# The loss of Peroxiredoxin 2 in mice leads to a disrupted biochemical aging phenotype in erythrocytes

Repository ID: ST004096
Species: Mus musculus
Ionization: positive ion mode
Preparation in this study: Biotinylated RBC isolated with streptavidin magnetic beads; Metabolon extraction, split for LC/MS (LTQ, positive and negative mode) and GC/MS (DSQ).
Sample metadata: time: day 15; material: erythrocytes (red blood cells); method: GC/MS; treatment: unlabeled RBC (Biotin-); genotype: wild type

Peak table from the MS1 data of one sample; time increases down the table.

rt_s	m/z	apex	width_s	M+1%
368	160.1	6.3e4	1	-
368	128.1	1.4e5	1	-
368	133.1	8.5e4	1	-
368	327.1	7.7e4	2	25
369	148.7	7.5e4	1	-
369	201.0	1.4e5	1	-
369	95.9	7.7e4	1	-
370	174.3	7.3e4	1	-
370	173.9	7.9e4	3	-
371	168.4	1.2e5	1	-
371	84.3	7.8e4	2	-
371	266.4	7.4e4	2	-
371	79.9	7.0e4	2	-
371	290.4	1.8e5	1	-
371	203.0	1.7e5	2	-
371	279.5	1.6e5	1	-
371	88.5	1.6e5	1	-
371	175.1	1.4e5	2	-
371	113.2	1.3e5	2	-
371	143.0	9.1e4	1	-
371	99.1	7.4e4	2	-
371	83.1	6.2e4	2	-
371	220.2	2.8e5	1	-
371	289.8	2.7e5	1	-
371	203.4	2.6e5	2	-
371	150.1	2.5e5	2	-
371	85.1	2.5e5	1	-
371	164.1	2.5e5	1	-
371	56.1	2.5e5	1	-
371	112.6	2.2e5	1	-
371	106.1	2.1e5	1	-
371	101.1	1.9e5	1	-
371	279.0	1.9e5	2	-
371	219.2	1.4e5	1	-
371	288.8	1.4e5	1	-
371	304.8	1.3e5	1	-
371	265.2	1.2e5	2	-
371	305.4	1.2e5	2	-
371	252.1	1.2e5	1	-
371	126.1	1.1e5	1	-
371	53.1	1.1e5	1	-
371	229.2	1.1e5	1	-
371	86.2	1.0e5	2	-
371	277.8	1.0e5	2	-
371	287.9	9.5e4	2	-
371	68.2	8.9e4	1	-
371	159.1	7.1e4	2	-
371	251.2	6.6e4	2	-
372	176.0	2.2e5	2	-
372	102.1	2.0e5	2	-
372	66.1	1.8e5	2	-
372	69.0	1.7e5	4	-
372	51.1	1.7e5	1	-
372	307.8	1.3e5	2	-
372	96.1	1.2e5	2	-
372	187.1	1.0e5	2	-
372	202.1	9.9e4	2	-
372	67.0	9.5e4	1	-
372	83.9	9.0e4	3	-
372	81.0	7.3e4	1	-
372	82.0	6.8e4	2	-
372	125.0	6.2e4	2	-
372	171.1	6.0e4	2	-
372	129.0	1.8e5	2	-
372	158.2	1.4e5	1	-
372	218.3	1.1e5	1	-
373	159.7	2.2e5	2	-
373	144.2	1.4e5	1	-
373	115.2	1.0e5	2	-
373	98.1	9.2e4	2	-
373	143.4	9.1e4	2	-
374	128.1	2.6e5	2	-
374	100.1	1.7e5	2	-
374	127.2	1.4e5	2	-
374	313.8	1.0e5	2	-
374	210.6	6.4e4	2	-
375	132.8	1.2e5	3	-
377	146.3	8.3e4	2	-
377	298.7	7.8e4	4	-
378	120.1	9.3e4	1	-
379	188.0	8.4e4	4	-
379	189.3	1.0e5	1	-
379	221.1	1.0e5	1	22
379	146.1	6.4e4	2	-
381	191.4	6.8e4	1	-
382	191.1	1.1e5	1	-
382	206.0	7.9e4	1	-
382	66.3	6.0e4	2	-
382	209.1	1.3e5	1	-
382	132.7	8.6e4	1	-
383	158.4	9.5e4	1	-
384	72.2	2.5e5	4	-
384	74.1	2.0e5	2	-
384	316.2	1.5e5	1	-
384	151.0	8.1e4	1	-
384	265.9	6.9e4	1	-
384	315.2	6.1e4	2	-
384	317.1	6.0e4	1	27
385	267.1	6.4e4	2	-
385	133.1	8.8e4	4	-
